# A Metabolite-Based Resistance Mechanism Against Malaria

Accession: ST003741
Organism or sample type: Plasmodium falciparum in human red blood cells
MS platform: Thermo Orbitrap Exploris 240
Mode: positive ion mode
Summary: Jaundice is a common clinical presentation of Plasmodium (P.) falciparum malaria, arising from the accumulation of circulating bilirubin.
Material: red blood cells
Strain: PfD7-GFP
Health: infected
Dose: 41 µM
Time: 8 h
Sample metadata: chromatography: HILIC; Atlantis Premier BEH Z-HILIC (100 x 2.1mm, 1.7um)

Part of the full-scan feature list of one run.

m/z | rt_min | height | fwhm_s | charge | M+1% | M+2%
262.128 | 9.97 | 9.7e4 | 6 | - | - | -
351.060 | 9.97 | 6.3e4 | 9 | - | - | -
249.001 | 9.97 | 5.9e4 | 12 | - | - | -
540.095 | 9.97 | 5.4e4 | 8 | - | - | -
388.018 | 9.97 | 5.1e4 | 9 | - | - | -
527.142 | 9.97 | 4.2e4 | 10 | - | - | -
225.126 | 9.99 | 4.6e5 | 10 | 1 | 13 | -
371.047 | 9.99 | 2.3e5 | 9 | - | - | -
252.144 | 9.99 | 2.0e5 | 12 | - | - | -
293.084 | 9.99 | 8.7e4 | 8 | - | - | -
359.091 | 9.99 | 8.7e4 | 11 | - | - | -
293.145 | 9.99 | 6.2e4 | 5 | - | - | -
379.031 | 9.99 | 4.9e4 | 6 | - | - | -
685.166 | 9.99 | 4.8e4 | 8 | - | - | -
686.165 | 9.99 | 4.6e4 | 6 | 1 | 58 | -
185.988 | 9.99 | 4.2e4 | 11 | - | - | -
95.060 | 9.99 | 4.2e4 | 10 | - | - | -
268.983 | 9.99 | 3.9e4 | 9 | - | - | -
247.108 | 10.00 | 3.0e5 | 14 | 1 | 11 | 6
148.073 | 10.00 | 2.9e5 | 7 | - | - | -
101.071 | 10.00 | 2.7e5 | 8 | - | - | -
492.125 | 10.00 | 2.3e5 | 6 | 1 | 16 | -
350.062 | 10.00 | 2.0e5 | 9 | 1 | 12 | -
514.107 | 10.00 | 1.9e5 | 8 | 1 | 21 | -
495.134 | 10.00 | 1.8e5 | 7 | - | - | -
372.044 | 10.00 | 1.7e5 | 9 | - | - | -
349.065 | 10.00 | 1.7e5 | 9 | - | - | -
346.056 | 10.00 | 1.7e5 | 9 | - | - | -
152.032 | 10.00 | 1.6e5 | 7 | - | - | -
245.993 | 10.00 | 1.5e5 | 12 | - | - | -
477.161 | 10.00 | 1.1e5 | 7 | 1 | 20 | -
244.022 | 10.00 | 1.1e5 | 13 | - | - | -
682.158 | 10.00 | 8.9e4 | 6 | 1 | 37 | -
331.092 | 10.00 | 8.5e4 | 10 | - | - | -
167.021 | 10.00 | 8.5e4 | 6 | - | - | -
337.109 | 10.00 | 8.2e4 | 8 | - | - | -
518.113 | 10.00 | 8.1e4 | 8 | - | - | -
373.042 | 10.00 | 7.8e4 | 10 | - | - | -
638.194 | 10.00 | 6.6e4 | 6 | - | - | -
619.018 | 10.00 | 6.5e4 | 37 | - | - | -
530.081 | 10.00 | 6.1e4 | 6 | - | - | -
517.116 | 10.00 | 6.1e4 | 7 | - | - | -
371.195 | 10.00 | 5.8e4 | 6 | - | - | -
688.376 | 10.00 | 5.1e4 | 6 | - | - | -
539.097 | 10.00 | 5.0e4 | 9 | - | - | -
246.018 | 10.00 | 4.5e4 | 11 | - | - | -
698.133 | 10.00 | 4.0e4 | 6 | - | - | -
660.176 | 10.00 | 3.9e4 | 6 | - | - | -
191.040 | 10.02 | 4.9e5 | 7 | - | - | -
149.080 | 10.02 | 2.1e5 | 8 | - | - | -
315.127 | 10.02 | 1.7e5 | 8 | - | - | -
151.047 | 10.02 | 1.6e5 | 8 | - | - | -
250.095 | 10.02 | 1.4e5 | 9 | - | - | -
496.131 | 10.02 | 1.2e5 | 7 | 1 | 47 | -
234.121 | 10.02 | 8.8e4 | 9 | - | - | -
387.021 | 10.02 | 6.0e4 | 8 | - | - | -
130.047 | 10.02 | 5.7e4 | 6 | - | - | -
762.245 | 10.02 | 4.7e4 | 6 | - | - | -
226.050 | 10.02 | 4.2e4 | 12 | - | - | -
171.076 | 10.02 | 3.9e4 | 10 | - | - | -
207.014 | 10.03 | 1.7e5 | 13 | - | - | -
191.114 | 10.03 | 7.1e4 | 10 | - | - | -
499.143 | 10.03 | 5.2e4 | 8 | - | - | -
199.127 | 10.05 | 5.0e5 | 6 | - | - | -
69.045 | 10.08 | 9.8e4 | 492 | - | - | -
139.123 | 10.10 | 2.5e5 | 31 | - | - | -
115.123 | 10.11 | 3.8e5 | 24 | - | - | -
173.078 | 10.11 | 6.7e4 | 56 | - | - | -
352.117 | 10.11 | 5.3e4 | 7 | - | - | -
130.159 | 10.13 | 4.1e5 | 22 | - | - | -
143.154 | 10.13 | 9.2e4 | 148 | - | - | -
144.138 | 10.14 | 6.1e4 | 145 | - | - | -
167.013 | 10.16 | 1.8e5 | 30 | - | - | -
194.048 | 10.16 | 4.7e4 | 10 | - | - | -
75.093 | 10.16 | 4.5e4 | 148 | - | - | -
177.024 | 10.19 | 2.8e5 | 6 | - | - | -
231.977 | 10.19 | 8.2e4 | 9 | - | - | -
191.139 | 10.19 | 8.0e4 | 7 | - | - | -
185.165 | 10.19 | 5.6e4 | 234 | - | - | -
130.159 | 10.20 | 3.9e5 | 5 | - | - | -
60.044 | 10.20 | 1.2e5 | 27 | - | - | -
231.005 | 10.20 | 6.5e4 | 10 | - | - | -
230.007 | 10.20 | 6.1e4 | 9 | - | - | -
305.124 | 10.20 | 5.7e4 | 10 | - | - | -
331.060 | 10.20 | 5.7e4 | 9 | - | - | -
70.029 | 10.20 | 3.9e4 | 7 | - | - | -
87.055 | 10.22 | 3.6e5 | 8 | - | - | -
146.165 | 10.22 | 3.5e5 | 30 | - | - | -
199.127 | 10.22 | 2.8e5 | 8 | 1 | 8 | -
155.042 | 10.22 | 1.6e5 | 6 | - | - | -
318.025 | 10.22 | 1.3e5 | 7 | - | - | -
321.033 | 10.22 | 1.2e5 | 7 | - | - | -
322.031 | 10.22 | 1.2e5 | 6 | - | - | -
252.144 | 10.22 | 1.2e5 | 8 | - | - | -
343.015 | 10.22 | 1.1e5 | 8 | - | - | -
171.016 | 10.22 | 1.1e5 | 5 | - | - | -
192.998 | 10.22 | 1.1e5 | 10 | - | - | -
344.013 | 10.22 | 9.1e4 | 8 | - | - | -
303.061 | 10.22 | 7.5e4 | 7 | - | - | -
116.034 | 10.22 | 7.0e4 | 7 | - | - | -
472.060 | 10.22 | 6.8e4 | 6 | - | - | -
323.029 | 10.22 | 5.4e4 | 7 | - | - | -
450.079 | 10.22 | 5.0e4 | 6 | - | - | -
134.058 | 10.22 | 4.1e4 | 8 | - | - | -
225.126 | 10.23 | 3.0e5 | 7 | - | - | -
247.108 | 10.23 | 2.4e5 | 8 | 1 | 10 | -
284.106 | 10.23 | 2.0e5 | 6 | 1 | 9 | -
700.861 | 10.23 | 8.8e4 | 14 | 2 | 81 | -
104.107 | 10.23 | 8.8e4 | 7 | - | - | -
537.194 | 10.23 | 6.3e4 | 5 | - | - | -
283.110 | 10.23 | 5.2e4 | 5 | - | - | -
345.011 | 10.23 | 4.9e4 | 7 | - | - | -
259.107 | 10.23 | 4.4e4 | 6 | - | - | -
497.051 | 10.23 | 4.0e4 | 6 | - | - | -
263.082 | 10.25 | 4.8e5 | 8 | 1 | 8 | 6
113.107 | 10.25 | 4.0e5 | 11 | - | - | -
132.102 | 10.25 | 2.9e5 | 62 | - | - | -
277.062 | 10.25 | 1.3e5 | 7 | - | - | -
88.039 | 10.25 | 9.0e4 | 8 | - | - | -
154.134 | 10.25 | 7.0e4 | 9 | - | - | -
294.023 | 10.25 | 6.2e4 | 8 | - | - | -
133.063 | 10.25 | 4.4e4 | 9 | - | - | -
291.014 | 10.26 | 7.6e4 | 7 | - | - | -
316.004 | 10.26 | 4.1e4 | 6 | - | - | -
189.052 | 10.26 | 3.8e4 | 34 | - | - | -
194.117 | 10.28 | 4.3e5 | 6 | - | - | -
110.057 | 10.28 | 1.6e5 | 7 | - | - | -
365.105 | 10.28 | 6.8e4 | 6 | - | - | -
126.055 | 10.28 | 5.0e4 | 322 | - | - | -
381.079 | 10.28 | 4.8e4 | 6 | - | - | -
114.066 | 10.30 | 2.6e5 | 90 | - | - | -
207.975 | 10.30 | 5.4e4 | 6 | - | - | -
115.123 | 10.31 | 3.8e5 | 11 | - | - | -
90.055 | 10.33 | 2.1e5 | 61 | - | - | -
182.165 | 10.37 | 1.7e5 | 124 | - | - | -
185.988 | 10.37 | 4.2e4 | 48 | - | - | -
245.113 | 10.39 | 8.5e4 | 12 | - | - | -
275.008 | 10.42 | 5.0e4 | 8 | - | - | -
277.082 | 10.42 | 4.7e4 | 8 | - | - | -
276.155 | 10.43 | 4.9e4 | 8 | - | - | -
189.134 | 10.45 | 2.0e5 | 7 | 1 | 9 | -
195.154 | 10.45 | 1.2e5 | 7 | - | - | -
277.068 | 10.47 | 4.5e4 | 17 | - | - | -
194.117 | 10.48 | 3.9e5 | 11 | - | - | -
184.181 | 10.48 | 2.3e5 | 43 | - | - | -
247.057 | 10.48 | 1.6e5 | 6 | 1 | 7 | -
386.112 | 10.50 | 4.7e4 | 6 | - | - | -
130.159 | 10.51 | 4.0e5 | 42 | - | - | -
116.107 | 10.51 | 1.0e5 | 147 | - | - | -
593.846 | 10.51 | 9.7e4 | 17 | 2 | 41 | -
114.091 | 10.53 | 1.3e5 | 196 | - | - | -
384.187 | 10.53 | 1.0e5 | 7 | 1 | 16 | -
115.123 | 10.54 | 4.1e5 | 53 | - | - | -
139.123 | 10.54 | 2.4e5 | 169 | - | - | -
159.149 | 10.54 | 6.9e4 | 140 | - | - | -
593.344 | 10.56 | 1.7e5 | 17 | - | - | -
365.105 | 10.60 | 5.6e4 | 7 | - | - | -
323.144 | 10.62 | 4.1e5 | 8 | 1 | 13 | -
433.092 | 10.62 | 4.8e4 | 8 | - | - | -
345.126 | 10.62 | 4.4e4 | 8 | - | - | -
322.106 | 10.62 | 3.9e4 | 10 | - | - | -
344.090 | 10.63 | 1.2e5 | 9 | 1 | 14 | -
404.213 | 10.66 | 6.0e4 | 7 | - | - | -
217.061 | 10.70 | 5.2e4 | 7 | - | - | -
332.138 | 10.70 | 3.9e4 | 40 | - | - | -
239.117 | 10.71 | 6.3e4 | 8 | - | - | -
240.137 | 10.71 | 5.5e4 | 7 | - | - | -
375.223 | 10.74 | 4.7e5 | 8 | 1 | 18 | -
292.102 | 10.74 | 1.2e5 | 7 | 1 | 11 | -
314.084 | 10.74 | 1.1e5 | 7 | - | - | -
393.338 | 10.79 | 5.8e4 | 54 | - | - | -
159.076 | 10.83 | 1.4e5 | 9 | 1 | 8 | -
198.085 | 10.83 | 8.4e4 | 11 | - | - | -
194.117 | 10.86 | 4.2e5 | 15 | - | - | -
113.107 | 10.86 | 3.9e5 | 53 | - | - | -
348.070 | 10.88 | 3.4e5 | 17 | - | - | -
142.938 | 10.88 | 3.9e4 | 30 | - | - | -
272.233 | 10.89 | 4.3e4 | 44 | - | - | -
118.086 | 10.91 | 4.4e5 | 41 | - | - | -
112.087 | 10.91 | 5.2e4 | 8 | - | - | -
283.143 | 10.93 | 9.0e4 | 13 | - | - | -
288.203 | 10.93 | 4.1e4 | 6 | - | - | -
218.124 | 10.94 | 2.1e5 | 6 | - | - | -
246.004 | 10.94 | 8.8e4 | 12 | - | - | -
162.076 | 10.94 | 5.6e4 | 11 | - | - | -
375.010 | 10.94 | 4.8e4 | 9 | - | - | -
260.197 | 10.94 | 4.8e4 | 6 | - | - | -
277.061 | 10.96 | 1.2e5 | 8 | - | - | -
351.158 | 10.96 | 7.7e4 | 7 | - | - | -
152.074 | 10.96 | 5.7e4 | 7 | - | - | -
249.985 | 10.96 | 5.6e4 | 11 | - | - | -
89.107 | 10.96 | 5.2e4 | 10 | - | - | -
351.033 | 10.97 | 2.7e5 | 7 | 1 | 9 | 41
495.077 | 10.97 | 1.7e5 | 6 | 1 | 18 | -
517.059 | 10.97 | 1.1e5 | 6 | 1 | 17 | -
290.134 | 10.97 | 1.0e5 | 7 | - | - | -
132.077 | 10.97 | 9.1e4 | 9 | - | - | -
246.977 | 10.97 | 8.2e4 | 9 | - | - | -
227.034 | 10.97 | 7.7e4 | 11 | - | - | -
207.998 | 10.97 | 7.4e4 | 12 | - | - | -
